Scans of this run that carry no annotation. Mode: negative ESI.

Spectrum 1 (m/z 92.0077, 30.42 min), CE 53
peak_mz,Relative intensity
59.7969,100
67.6057,94
70.7012,95
77.8212,99
78.9163,98

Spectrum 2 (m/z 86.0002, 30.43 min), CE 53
peak_mz,Relative intensity
52.0536,4
53.0065,4
63.0876,4
63.9791,4
86.0002,100

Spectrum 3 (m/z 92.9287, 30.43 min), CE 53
peak_mz,Relative intensity
64.0068,41
65.0146,86
65.9987,39
85.0571,21
92.9290,100

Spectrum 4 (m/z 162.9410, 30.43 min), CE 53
peak_mz,Relative intensity
57.9237,3
61.9883,100
71.9514,4

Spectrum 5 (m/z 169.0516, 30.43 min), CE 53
peak_mz,Relative intensity
65.9774,57
83.0142,76
85.0301,100
107.9874,55

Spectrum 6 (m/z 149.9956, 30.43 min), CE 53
peak_mz,Relative intensity
65.1131,77
71.5040,87
86.7265,92
92.9284,100
103.8406,85
104.5544,85
119.3766,93
135.8190,73

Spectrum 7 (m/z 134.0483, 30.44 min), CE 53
peak_mz,Relative intensity
90.0106,32
107.0376,39
129.0811,24
134.0482,100

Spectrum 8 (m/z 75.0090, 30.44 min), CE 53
peak_mz,Relative intensity
52.5211,22
59.4430,28
63.2133,25
69.0605,25
75.0091,100

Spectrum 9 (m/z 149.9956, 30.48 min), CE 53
peak_mz,Relative intensity
60.1759,16
64.3385,14
77.1013,18
106.0059,53
124.6318,18
145.3227,18
149.9960,100

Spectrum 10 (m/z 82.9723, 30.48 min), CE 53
peak_mz,Relative intensity
56.8382,100

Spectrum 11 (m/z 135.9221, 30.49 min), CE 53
peak_mz,Relative intensity
54.1220,4
54.1602,5
61.9883,100
69.3971,5
73.7469,5
78.4424,6
84.9373,5
113.6900,5
114.1997,6

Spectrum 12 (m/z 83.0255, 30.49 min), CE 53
peak_mz,Relative intensity
52.5377,8
55.5393,8
58.4102,7
63.1879,9
63.8390,9
64.8978,8
66.7264,8
77.7031,10
83.0256,100

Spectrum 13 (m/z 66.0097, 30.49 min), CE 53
peak_mz,Relative intensity
59.4654,1
66.0098,100

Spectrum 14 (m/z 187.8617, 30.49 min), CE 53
peak_mz,Relative intensity
61.9883,100
91.9916,23
115.9623,11
141.8693,49
159.8807,23

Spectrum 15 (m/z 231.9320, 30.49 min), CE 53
peak_mz,Relative intensity
61.9883,100
73.9618,8
80.9494,9
91.9927,12
99.9271,13
104.9555,11

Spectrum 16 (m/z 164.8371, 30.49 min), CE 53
peak_mz,Relative intensity
61.9882,47
91.9902,37
98.9886,35
164.8372,100

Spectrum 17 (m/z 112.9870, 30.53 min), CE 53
peak_mz,Relative intensity
68.9959,100
112.9870,4

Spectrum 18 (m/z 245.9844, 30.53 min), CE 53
peak_mz,Relative intensity
61.9883,100
102.9125,2
183.7074,2

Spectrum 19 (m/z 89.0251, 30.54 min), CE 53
peak_mz,Relative intensity
61.3037,5
61.8179,5
65.2653,5
83.0839,6
84.1695,6
89.0251,100

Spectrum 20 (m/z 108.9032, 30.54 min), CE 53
peak_mz,Relative intensity
51.3749,45
52.2688,41
60.5317,48
83.5283,59
91.9924,100
107.2530,58

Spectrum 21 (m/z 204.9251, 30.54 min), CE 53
peak_mz,Relative intensity
61.9659,8
61.9884,100
86.9620,8
91.9905,15
106.0540,8
127.0941,10

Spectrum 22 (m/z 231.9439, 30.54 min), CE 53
peak_mz,Relative intensity
61.9882,100
91.9922,14
99.9269,29
177.0436,10

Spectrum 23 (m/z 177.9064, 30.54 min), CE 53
peak_mz,Relative intensity
59.9492,13
61.9884,100
120.8450,13
156.9680,15

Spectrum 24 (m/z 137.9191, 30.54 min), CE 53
peak_mz,Relative intensity
61.9883,100
74.9841,12
91.9888,16
91.9934,23

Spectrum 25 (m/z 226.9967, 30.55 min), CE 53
peak_mz,Relative intensity
77.7187,79
91.9895,100
116.8493,82
120.5906,77
179.5642,73

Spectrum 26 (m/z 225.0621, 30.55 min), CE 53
peak_mz,Relative intensity
57.0716,47
61.9881,46
62.9244,45
91.9895,100

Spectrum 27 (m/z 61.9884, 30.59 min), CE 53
peak_mz,Relative intensity
61.9884,100

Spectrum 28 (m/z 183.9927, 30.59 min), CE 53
peak_mz,Relative intensity
68.9959,100
69.9993,42
112.9874,7
113.9902,16
119.1101,3

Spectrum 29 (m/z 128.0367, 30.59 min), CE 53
peak_mz,Relative intensity
59.0088,10
63.9044,10
64.9534,10
128.0369,100

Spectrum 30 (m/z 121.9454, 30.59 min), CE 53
peak_mz,Relative intensity
61.4603,2
61.9883,100
80.6974,3
83.4982,3
91.9929,5
101.3380,2

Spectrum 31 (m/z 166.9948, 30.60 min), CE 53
peak_mz,Relative intensity
68.9957,100
91.9900,32
111.1009,13
113.8465,12
137.0117,13

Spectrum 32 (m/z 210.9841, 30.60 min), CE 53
peak_mz,Relative intensity
53.0969,62
54.9001,52
57.2613,55
57.8607,58
68.9960,83
91.9912,100
126.5986,67
138.6358,79
144.6814,66

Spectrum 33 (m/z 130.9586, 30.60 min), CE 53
peak_mz,Relative intensity
53.0267,75
59.9718,71
71.0443,67
86.9408,100

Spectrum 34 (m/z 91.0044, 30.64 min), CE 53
peak_mz,Relative intensity
51.7915,87
52.9596,75
59.6183,100
75.4435,98

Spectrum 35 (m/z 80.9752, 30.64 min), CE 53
peak_mz,Relative intensity
64.4344,100

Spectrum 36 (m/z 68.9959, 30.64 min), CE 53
peak_mz,Relative intensity
55.5891,100

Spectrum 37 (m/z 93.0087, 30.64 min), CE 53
peak_mz,Relative intensity
64.0069,28
65.0146,82
65.9987,29
93.0101,100

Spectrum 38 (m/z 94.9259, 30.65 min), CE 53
peak_mz,Relative intensity
94.9261,100

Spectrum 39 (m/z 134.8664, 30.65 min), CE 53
peak_mz,Relative intensity
65.0145,26
92.0263,48
99.9269,16
134.8670,100

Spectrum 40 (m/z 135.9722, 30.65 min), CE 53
peak_mz,Relative intensity
61.9883,100
91.9889,5
91.9938,6
135.9724,11

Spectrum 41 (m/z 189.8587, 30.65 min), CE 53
peak_mz,Relative intensity
52.5822,14
61.9886,100
69.9609,15
74.0603,15
107.1944,17
116.6488,19
132.7987,20

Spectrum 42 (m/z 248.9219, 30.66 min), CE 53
peak_mz,Relative intensity
61.9883,52
62.9939,33
64.9519,27
91.9879,34
91.9929,77
99.9267,100

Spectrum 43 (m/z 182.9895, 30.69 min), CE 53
peak_mz,Relative intensity
68.9958,100
112.9870,26

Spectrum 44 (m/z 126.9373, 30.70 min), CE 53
peak_mz,Relative intensity
62.9163,6
82.9466,100
91.9904,9

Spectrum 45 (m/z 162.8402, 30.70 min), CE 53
peak_mz,Relative intensity
61.9884,100
76.8822,3
151.8120,4
162.8400,24

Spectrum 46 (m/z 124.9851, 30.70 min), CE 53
peak_mz,Relative intensity
61.9883,100
83.8857,5
91.9921,7
96.9612,23

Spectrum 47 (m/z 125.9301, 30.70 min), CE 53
peak_mz,Relative intensity
61.8123,26
64.3110,25
65.9984,32
83.3045,28
83.6130,31
86.0311,28
104.6059,33
125.9302,100

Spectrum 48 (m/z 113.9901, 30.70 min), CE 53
peak_mz,Relative intensity
68.9958,81
69.9991,66
76.0695,36
90.0417,46
91.9907,100
92.0032,36
94.8907,38

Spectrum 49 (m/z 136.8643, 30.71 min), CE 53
peak_mz,Relative intensity
51.7682,19
61.5023,19
64.4531,19
136.8642,100

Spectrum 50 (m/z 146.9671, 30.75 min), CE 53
peak_mz,Relative intensity
61.9883,100

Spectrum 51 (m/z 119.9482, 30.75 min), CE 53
peak_mz,Relative intensity
61.9884,100

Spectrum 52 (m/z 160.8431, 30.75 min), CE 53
peak_mz,Relative intensity
52.9114,14
89.8884,17
91.9899,20
160.8436,100

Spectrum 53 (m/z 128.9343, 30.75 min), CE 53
peak_mz,Relative intensity
52.7199,9
73.1296,10
84.9437,100
91.9910,27

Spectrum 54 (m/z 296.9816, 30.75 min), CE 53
peak_mz,Relative intensity
68.9959,100
86.8976,13
91.9896,32
91.9948,20
183.0139,18

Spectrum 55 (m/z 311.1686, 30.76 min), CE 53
peak_mz,Relative intensity
62.0157,15
79.9579,51
119.0517,100
183.0133,92
196.9784,21
247.8184,17
311.1709,54

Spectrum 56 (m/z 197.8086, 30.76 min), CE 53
peak_mz,Relative intensity
61.9884,98
91.9918,73
96.9615,61
125.8646,41
162.8399,100

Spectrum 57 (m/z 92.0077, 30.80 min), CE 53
peak_mz,Relative intensity
61.1085,85
74.9357,76
85.1531,84
86.5198,81
86.8870,100
87.0399,93
87.1393,71

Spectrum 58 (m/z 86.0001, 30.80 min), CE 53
peak_mz,Relative intensity
55.4639,5
69.2910,5
72.1243,6
72.1687,5
78.3179,6
86.0002,100

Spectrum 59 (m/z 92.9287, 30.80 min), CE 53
peak_mz,Relative intensity
65.0148,65
65.9988,36
92.9292,100

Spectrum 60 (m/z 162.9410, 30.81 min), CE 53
peak_mz,Relative intensity
61.9883,100
91.9905,4
153.8119,4

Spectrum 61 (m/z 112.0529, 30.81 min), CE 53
peak_mz,Relative intensity
62.8638,23
67.9701,23
112.0531,100

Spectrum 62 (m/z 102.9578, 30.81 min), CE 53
peak_mz,Relative intensity
61.9885,100
70.9802,43
80.0096,43
84.9500,50

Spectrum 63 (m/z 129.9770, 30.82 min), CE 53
peak_mz,Relative intensity
55.7259,14
61.9884,100
62.1218,15
67.1874,12
70.6124,12
75.2060,14
87.7540,15
91.1446,15
91.9926,24
100.2765,15

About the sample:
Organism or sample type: Mus musculus
Acquired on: Thermo Q Exactive Orbitrap
Preparation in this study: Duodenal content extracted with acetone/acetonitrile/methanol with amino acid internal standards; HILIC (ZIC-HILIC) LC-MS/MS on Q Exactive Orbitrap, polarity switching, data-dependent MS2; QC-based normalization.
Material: duodenum intestinal content
Time: 4 h after injection
Treatment: vehicle (saline)
This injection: chromatography: HILIC; Merck SeQuant ZIC-HILIC (150 x 2.1 mm, 5 µm); sample source: Intestinal content
Data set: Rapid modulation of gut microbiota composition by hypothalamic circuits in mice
